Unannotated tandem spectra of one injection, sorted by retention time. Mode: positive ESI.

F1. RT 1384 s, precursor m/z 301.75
{"MZ": [57.066,57.068,57.072,58.063,69.067,69.071,81.067,81.071,91.049,91.051,93.072,95.084,105.029,105.067,109.101,118.075,118.078,133.099,135.043,146.066,146.073,147.042,147.045,161.093,161.100,164.918,164.921,177.053,177.057,184.888,203.104,203.108,212.239,255.101,281.048,281.052],
 "y": [5,7,3,3,3,4,3,3,3,7,3,4,3,6,3,3,3,4,68,4,4,5,4,100,51,4,4,7,6,3,4,4,3,4,3,3]}

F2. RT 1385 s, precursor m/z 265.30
{"MZ": [55.052,55.055,57.068,67.053,69.067,69.071,71.084,74.058,81.066,81.068,83.084,85.101,88.074,93.071,95.082,95.084,95.087,100.072,102.087,102.090,102.094,105.067,107.086,109.098,109.103,116.105,116.109,119.081,131.085,158.152,241.067,241.071,256.264,257.265,257.272,258.266],
 "y": [4,3,17,3,5,4,4,3,2,2,4,2,12,2,3,5,2,2,5,9,3,2,4,3,2,6,3,2,2,3,2,2,100,15,10,2]}

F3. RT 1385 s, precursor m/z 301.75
{"MZ": [55.053,57.065,57.068,58.063,58.065,67.052,67.054,68.995,69.068,71.083,81.070,91.050,91.053,95.083,105.030,105.033,107.084,109.062,109.098,133.100,133.103,135.043,146.068,146.071,147.044,147.045,161.093,161.096,164.916,164.919,164.925,177.051,177.057,184.886,203.108,212.239],
 "y": [5,3,7,3,3,3,3,3,4,3,3,6,5,6,3,3,4,3,3,3,3,55,3,5,3,3,88,100,3,3,3,10,8,4,5,3]}

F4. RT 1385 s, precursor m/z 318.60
{"MZ": [57.067,60.080,60.082,83.084,89.057,98.984,105.031,109.103,133.087,135.043,136.040,136.044,146.070,161.096,162.099,162.105,177.049,177.055,177.059,311.161,311.166,311.178,311.290,312.162,312.167,312.172,312.177,312.316,312.323,312.331,312.336,312.341,312.366,313.361,313.366,313.379],
 "y": [13,10,8,5,6,5,6,5,5,65,5,9,5,100,15,6,7,8,5,29,26,8,5,7,7,5,5,5,8,16,11,9,75,15,19,10]}

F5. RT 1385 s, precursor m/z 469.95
{"MZ": [57.067,89.057,133.087,164.921,180.892,184.886,443.192,443.207,443.331,444.346,455.317,456.315,457.338,459.177,459.189,459.316],
 "y": [19,12,18,35,10,15,20,17,36,14,100,29,12,26,21,13]}

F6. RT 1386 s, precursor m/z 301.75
{"MZ": [55.054,57.068,57.072,67.052,67.054,69.068,91.050,91.053,105.034,105.069,107.081,109.063,109.097,109.100,109.103,118.073,133.095,133.103,135.041,142.934,146.066,146.071,146.075,147.040,161.096,164.914,164.919,177.053,177.060,184.886,203.100,203.112,212.231,212.235,294.239,298.301],
 "y": [3,10,3,3,4,3,3,7,3,3,3,3,4,4,3,3,3,3,46,3,3,5,5,3,100,3,5,11,4,3,3,3,3,4,3,3]}

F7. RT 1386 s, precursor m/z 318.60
{"MZ": [55.054,57.068,57.071,60.079,67.053,89.060,98.982,105.030,109.097,109.100,123.113,135.041,136.048,146.068,161.095,162.097,162.103,177.049,177.055,184.886,232.078,311.163,311.180,311.289,311.294,312.157,312.167,312.172,312.323,312.331,312.335,312.360,313.351,313.361,313.366,314.366],
 "y": [4,11,6,9,4,4,4,4,4,4,4,53,6,4,100,10,11,7,5,4,4,29,4,4,4,4,6,5,5,8,6,81,4,20,15,3]}

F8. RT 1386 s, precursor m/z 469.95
{"MZ": [89.060,133.085,164.921,180.891,184.888,443.198,443.337,444.342,449.336,455.314,456.309,457.311,459.177,459.306,465.216],
 "y": [23,17,27,21,17,22,41,11,14,100,36,13,40,10,16]}

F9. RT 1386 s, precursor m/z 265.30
{"MZ": [55.053,57.068,67.053,67.056,69.067,69.069,71.082,74.059,79.051,81.070,83.083,88.074,88.077,95.086,97.097,102.089,102.091,107.081,109.097,109.100,116.105,117.069,121.101,131.085,145.099,158.149,158.152,158.156,241.069,256.261,256.266,256.297,257.265,257.278,258.272,263.082],
 "y": [5,23,3,3,4,5,6,4,2,5,3,11,13,4,2,9,8,3,3,2,6,2,2,2,2,2,4,3,2,92,100,2,14,4,2,2]}

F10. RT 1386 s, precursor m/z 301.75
{"MZ": [55.054,57.067,67.051,68.997,69.067,69.069,81.067,81.070,91.050,91.053,91.055,95.083,95.086,105.034,105.069,107.084,109.062,109.097,118.078,121.099,131.083,135.041,135.044,146.068,146.071,161.093,161.096,164.912,164.917,164.925,164.928,177.047,177.053,177.058,184.886,203.106],
 "y": [4,6,3,3,6,4,4,5,9,5,4,4,4,3,4,3,3,4,3,4,3,56,57,4,5,92,100,3,5,3,4,4,8,5,3,3]}

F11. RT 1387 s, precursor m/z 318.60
{"MZ": [57.068,60.077,60.080,69.067,89.059,98.984,109.098,135.042,136.043,136.046,146.071,146.075,161.095,161.103,162.096,162.101,164.921,177.051,177.057,311.156,311.168,311.292,311.294,312.167,312.172,312.328,312.335,312.340,312.358,312.363,313.321,313.349,313.356,313.366,313.371,313.381],
 "y": [9,7,8,5,4,5,5,53,6,5,5,5,100,26,10,10,4,7,6,15,25,5,5,9,6,7,8,11,65,74,4,5,8,16,13,7]}

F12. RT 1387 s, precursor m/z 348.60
{"MZ": [57.068,69.068,73.045,81.067,83.083,89.057,89.061,95.083,98.982,121.098,123.113,164.916,164.919,180.893,184.890,192.092,192.095,192.105,203.048,203.052,210.109,210.113,210.117,211.109,324.327,326.957,326.967,326.974,327.061,327.079,327.089,327.968,328.077,328.082,331.210,338.342],
 "y": [16,19,13,13,13,17,14,12,14,13,13,13,27,16,14,17,23,13,18,18,100,76,23,16,16,18,36,18,17,61,30,13,13,23,15,13]}

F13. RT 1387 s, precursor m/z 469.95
{"MZ": [89.060,133.085,164.916,164.926,180.891,184.890,186.911,441.300,443.180,443.207,443.334,444.336,455.311,456.315,457.335,459.186],
 "y": [26,28,38,16,17,20,14,14,14,24,44,15,100,37,22,37]}

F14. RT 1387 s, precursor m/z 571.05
{"MZ": [89.055,89.057,89.060,133.085,164.917,164.923,177.109,177.114,180.891,221.132,327.195,327.200,327.208,327.213,328.202,371.222,371.227,415.249,415.255,415.263,515.264,519.184,526.448,531.219,531.232,531.242,531.252,531.258,531.375,531.388,531.401,547.221,547.228,547.346,547.363,550.635],
 "y": [40,100,83,92,34,18,45,31,15,15,33,50,32,19,22,24,25,31,24,27,15,23,16,14,20,28,30,20,20,25,18,17,15,20,15,14]}

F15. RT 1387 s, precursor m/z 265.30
{"MZ": [55.050,55.054,57.068,67.053,69.068,69.072,71.084,71.087,74.060,81.066,81.068,81.071,83.084,88.074,91.051,93.068,95.083,102.090,107.083,109.100,111.081,116.105,121.099,130.119,130.122,158.147,158.152,241.071,256.264,256.284,256.291,257.262,257.267,257.274,257.280,258.268],
 "y": [3,5,27,2,5,3,6,4,5,3,2,3,3,13,3,2,3,12,2,2,2,5,2,2,2,2,3,2,100,4,5,10,15,8,4,2]}

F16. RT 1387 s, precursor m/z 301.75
{"MZ": [55.051,57.068,58.064,67.052,67.054,68.995,69.068,83.085,91.053,91.054,91.057,95.083,105.067,109.060,109.101,121.096,121.099,133.098,133.102,135.041,135.044,146.070,146.075,161.095,164.916,164.919,164.925,177.047,177.053,177.057,184.890,184.893,186.907,212.239,255.101,294.239],
 "y": [3,6,3,4,3,3,4,3,5,5,5,4,3,3,3,3,3,3,3,54,55,5,4,100,4,6,4,5,7,8,3,3,3,3,3,4]}

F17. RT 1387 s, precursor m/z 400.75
{"MZ": [57.066,57.068,67.053,71.085,89.055,89.060,109.098,133.081,133.084,164.917,164.926,180.891,184.886,184.891,255.231,283.255,283.262,283.273,311.282,311.287,311.292,311.299,312.298,327.071,327.076,327.086,369.126,385.238,385.298,395.251,399.179,399.188,399.193],
 "y": [26,29,26,36,31,44,31,44,32,56,30,27,33,31,30,57,100,34,31,62,93,62,49,29,25,27,35,23,24,23,39,24,32]}

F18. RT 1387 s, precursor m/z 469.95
{"MZ": [89.059,133.084,164.919,180.893,184.884,184.893,200.861,441.305,443.195,443.337,444.342,455.308,456.321,457.311,459.177,459.306],
 "y": [20,32,26,21,15,14,16,13,24,43,20,100,31,21,26,14]}

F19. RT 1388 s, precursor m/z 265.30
{"MZ": [55.054,57.032,57.068,67.053,69.068,71.084,74.055,74.059,81.068,83.082,83.087,88.074,88.077,95.081,95.084,102.089,102.091,105.067,107.084,107.087,109.101,116.106,121.101,130.121,130.126,135.117,158.150,158.154,241.071,256.264,256.286,256.291,257.262,257.267,257.271,258.270],
 "y": [5,2,25,2,4,5,3,3,3,3,2,13,9,2,2,8,11,2,2,2,2,4,2,2,2,2,3,3,2,100,4,2,12,13,16,3]}

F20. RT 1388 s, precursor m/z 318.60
{"MZ": [55.053,57.068,60.080,68.997,77.037,89.057,109.062,135.042,135.046,136.044,136.048,136.051,146.071,161.095,162.094,162.097,162.101,177.049,177.055,311.163,311.178,311.294,312.159,312.167,312.172,312.313,312.318,312.323,312.333,312.348,312.360,313.356,313.366,313.371,313.381,314.363],
 "y": [5,10,8,5,6,5,5,57,45,5,5,8,6,100,11,14,13,5,5,33,5,7,9,6,6,6,6,8,11,12,94,10,19,14,5,5]}

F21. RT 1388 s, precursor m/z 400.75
{"MZ": [89.056,89.059,95.084,109.100,133.082,164.912,164.917,164.928,180.893,184.886,184.890,186.909,200.863,232.089,283.262,283.271,283.276,284.267,284.276,311.294,311.299,327.074,327.079,327.084,385.290,393.300,395.237,395.257,395.262,399.168,399.174,399.182,399.188],
 "y": [32,35,41,25,27,41,81,28,34,31,37,27,27,25,100,58,26,34,25,99,93,50,39,26,41,25,26,42,36,33,29,54,30]}

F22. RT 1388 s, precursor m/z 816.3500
{"MZ": [89.059,133.084,177.111,283.264,459.276,459.288,503.305,649.439,672.525,673.520,677.478,677.497,678.476,679.431,693.455,694.453,694.472,716.553,721.510,722.517,737.450,737.480,737.495,738.487,760.574,765.529],
 "y": [42,100,49,32,45,60,25,35,67,22,46,56,27,25,68,25,26,29,39,25,34,40,41,26,24,25]}

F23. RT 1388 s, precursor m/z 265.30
{"MZ": [55.053,57.068,58.072,67.052,69.068,69.072,71.048,71.085,74.058,74.061,81.067,81.071,83.082,88.074,95.083,97.099,102.087,102.090,109.103,116.102,116.108,119.082,130.119,131.083,133.102,158.147,158.150,158.154,241.069,256.264,256.289,256.293,257.267,257.285,258.268,258.277],
 "y": [5,23,2,3,5,2,2,7,3,3,3,2,3,12,2,2,6,8,2,3,4,2,2,2,2,2,2,3,2,100,2,3,16,2,2,2]}

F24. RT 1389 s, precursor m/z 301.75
{"MZ": [55.054,57.068,57.071,67.053,69.068,71.081,81.066,83.084,91.053,91.055,95.082,95.084,107.048,109.065,109.100,118.077,119.084,123.119,135.000,135.043,145.101,146.068,146.073,147.044,147.115,161.095,164.914,164.921,164.925,177.051,177.055,177.060,177.064,184.890,212.237,255.099],
 "y": [3,7,5,4,4,4,4,4,7,4,3,5,3,3,6,4,4,3,3,65,3,3,4,4,3,100,4,5,4,9,6,5,3,3,4,4]}

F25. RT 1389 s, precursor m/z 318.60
{"MZ": [57.068,57.071,60.076,60.080,60.082,69.070,89.057,98.982,105.067,109.103,133.082,135.043,136.048,146.071,152.061,154.120,161.095,162.098,162.101,177.049,177.053,311.166,311.171,311.295,312.160,312.164,312.169,312.177,312.303,312.323,312.328,312.338,312.360,313.361,313.366,313.374],
 "y": [8,8,6,7,4,6,9,7,5,4,4,61,5,5,5,5,100,16,10,5,8,32,22,4,6,8,7,7,4,5,10,6,73,16,19,11]}

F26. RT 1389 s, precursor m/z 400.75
{"MZ": [57.067,81.066,89.056,89.059,89.064,95.083,133.086,164.919,164.927,180.890,180.895,184.886,184.890,283.252,283.257,283.262,283.269,284.262,311.285,311.292,311.299,311.304,312.296,327.071,327.079,327.086,369.120,369.126,385.238,385.304,395.249,395.254,399.171,399.177,399.191],
 "y": [22,21,37,49,20,26,28,71,28,20,25,29,21,29,53,100,60,24,39,74,57,36,27,34,30,30,29,24,20,23,26,27,24,27,29]}

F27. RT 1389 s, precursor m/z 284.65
{"MZ": [55.054,57.068,67.053,69.068,71.086,81.070,83.084,85.100,89.059,95.083,97.062,97.099,107.086,109.100,135.114,163.148,164.921,201.044,250.966,267.004,279.095,282.282],
 "y": [61,98,46,86,47,42,78,30,100,47,36,50,34,38,30,35,46,79,48,31,57,57]}

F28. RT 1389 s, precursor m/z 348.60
{"MZ": [57.068,58.063,73.045,81.068,89.059,95.082,98.982,98.986,109.097,109.100,121.099,164.919,164.923,184.886,184.890,192.098,203.050,203.054,203.058,210.105,210.111,324.325,326.954,326.962,326.970,326.975,327.069,327.074,327.081,327.086,327.094,328.077,331.197,331.212,334.236,341.267],
 "y": [24,21,27,25,28,24,29,28,23,29,27,29,27,24,21,39,27,25,30,100,100,22,23,39,44,23,37,60,60,75,24,24,22,25,25,21]}

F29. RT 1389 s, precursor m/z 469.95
{"MZ": [89.057,133.086,164.921,177.113,180.897,184.892,441.297,443.183,443.201,443.225,443.313,443.331,444.203,444.340,455.314,456.309,456.324,457.335,459.177],
 "y": [19,25,24,11,23,16,16,16,33,16,19,32,12,13,100,24,31,15,30]}

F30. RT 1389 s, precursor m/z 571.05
{"MZ": [89.059,133.084,164.921,177.113,184.888,200.859,327.203,371.222,415.258,515.274,531.249,531.385,547.238,547.356,550.629],
 "y": [56,100,35,57,24,22,33,26,41,19,36,27,33,23,19]}

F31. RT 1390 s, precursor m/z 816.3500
{"MZ": [89.060,133.084,177.111,283.262,459.292,649.421,649.443,672.508,672.529,672.555,673.527,677.486,678.477,693.448,693.466,694.469,695.457,716.534,716.549,721.499,721.518,737.496,738.472],
 "y": [38,100,59,31,48,41,45,31,60,36,27,80,30,56,61,29,43,40,40,51,57,44,27]}

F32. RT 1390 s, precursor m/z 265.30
{"MZ": [55.052,55.056,57.032,57.068,67.053,69.066,69.068,71.085,74.060,81.068,83.081,85.099,85.101,88.073,88.076,91.053,93.070,95.083,102.090,102.094,107.084,109.100,109.103,116.102,116.105,116.108,121.101,130.121,158.152,158.156,241.066,241.071,256.266,257.253,257.267,257.278],
 "y": [4,3,2,23,3,3,4,5,5,4,2,2,3,12,13,3,2,3,10,6,3,3,3,4,4,3,2,2,2,2,3,3,100,3,14,5]}

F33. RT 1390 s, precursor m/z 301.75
{"MZ": [55.051,57.068,57.070,69.069,71.082,81.066,81.071,91.051,91.054,95.081,95.084,105.031,107.046,107.083,109.063,109.097,109.100,133.100,135.041,135.046,146.070,146.073,146.076,147.040,161.094,161.105,164.917,164.921,177.049,177.055,177.058,186.907,203.107,212.233,212.237,298.347],
 "y": [4,10,5,5,4,4,4,6,5,4,4,5,4,4,5,4,4,4,71,49,4,6,4,4,100,16,7,7,8,6,5,4,5,4,7,4]}

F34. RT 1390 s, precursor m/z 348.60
{"MZ": [57.068,69.067,69.069,73.046,83.084,91.054,95.083,109.097,123.116,164.916,164.921,184.886,184.889,192.095,192.099,203.051,210.105,210.109,210.117,211.113,215.021,324.330,326.957,326.962,326.969,326.974,327.063,327.068,327.078,327.960,327.965,328.079,328.085,331.207,332.332,338.342],
 "y": [32,21,23,30,30,22,28,21,19,28,36,29,25,23,21,29,84,100,43,22,19,18,22,43,38,30,19,39,79,24,18,21,21,19,32,23]}

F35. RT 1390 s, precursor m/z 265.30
{"MZ": [55.052,57.069,67.051,67.053,69.067,69.072,71.082,74.060,81.067,81.071,83.083,83.087,88.074,88.078,95.081,102.086,102.089,107.081,109.098,109.101,116.102,116.105,116.108,121.099,135.113,135.117,158.152,158.157,241.071,242.072,256.264,256.295,257.256,257.262,257.269,263.084],
 "y": [6,16,2,4,3,2,6,4,4,4,3,2,15,6,3,6,11,2,3,2,3,8,4,3,2,2,4,3,3,2,100,2,4,18,15,3]}

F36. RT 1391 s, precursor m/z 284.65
{"MZ": [55.050,55.052,57.068,57.070,67.052,69.068,71.084,71.086,81.068,83.085,83.088,89.058,93.068,95.083,95.087,97.096,102.090,107.083,107.087,109.097,109.100,111.116,121.102,135.113,201.042,201.046,247.243,250.965,250.972,266.992,266.999,279.090,279.097,282.275,282.279,282.289],
 "y": [47,68,100,88,69,95,43,37,88,74,45,74,46,54,43,36,33,37,32,40,43,34,33,43,62,51,35,38,58,31,39,62,55,72,75,30]}

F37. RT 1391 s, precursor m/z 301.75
{"MZ": [55.051,55.054,57.068,67.053,69.069,71.084,81.066,81.071,83.081,83.085,91.053,95.081,95.086,105.033,105.072,107.083,107.087,109.062,109.098,109.103,133.102,135.041,135.046,146.070,161.093,164.914,164.921,164.925,177.049,177.055,177.060,180.893,184.884,184.893,186.909,212.237],
 "y": [3,4,7,3,4,4,4,4,3,3,6,3,3,3,4,4,3,3,3,5,4,50,46,5,100,3,7,5,6,6,5,4,3,4,5,4]}

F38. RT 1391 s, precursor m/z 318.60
{"MZ": [57.066,57.068,60.081,71.082,77.037,95.086,105.033,105.067,135.042,136.046,136.049,161.096,162.099,162.106,177.051,177.055,311.158,311.163,311.168,311.173,311.180,311.294,311.299,312.157,312.167,312.174,312.179,312.325,312.340,312.348,312.360,313.271,313.353,313.361,313.366,313.376],
 "y": [7,10,8,4,5,5,5,4,60,6,6,100,11,4,8,8,18,26,23,10,7,4,4,4,6,4,4,9,9,18,72,4,6,14,16,7]}

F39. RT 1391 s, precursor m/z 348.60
{"MZ": [55.052,57.066,57.069,69.069,81.068,89.058,97.099,98.982,109.100,135.114,164.916,164.919,164.923,184.887,192.095,192.101,203.051,203.055,210.103,210.111,215.025,324.330,326.957,326.964,326.969,326.974,327.063,327.068,327.073,327.078,327.094,328.082,328.087,328.095,332.332,338.345],
 "y": [17,25,29,19,17,19,17,19,17,18,25,27,26,20,26,21,31,18,61,100,21,17,30,51,25,23,23,32,56,91,19,22,21,20,19,17]}

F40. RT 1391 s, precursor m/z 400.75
{"MZ": [57.067,57.069,89.058,95.084,109.101,121.101,133.081,133.085,164.910,164.916,164.919,164.923,177.111,180.891,184.886,184.891,283.261,283.266,284.267,284.271,311.299,327.081,327.094,328.077,369.117,369.123,369.128,369.133,385.234,385.298,393.305,395.254,399.165,399.171,399.179,399.185],
 "y": [25,26,54,24,23,25,37,42,21,43,77,45,23,26,33,21,81,79,34,25,84,100,33,21,36,31,45,35,23,27,26,23,24,27,23,29]}

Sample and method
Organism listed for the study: Water
Material: drinking water passive sampler extract
Method: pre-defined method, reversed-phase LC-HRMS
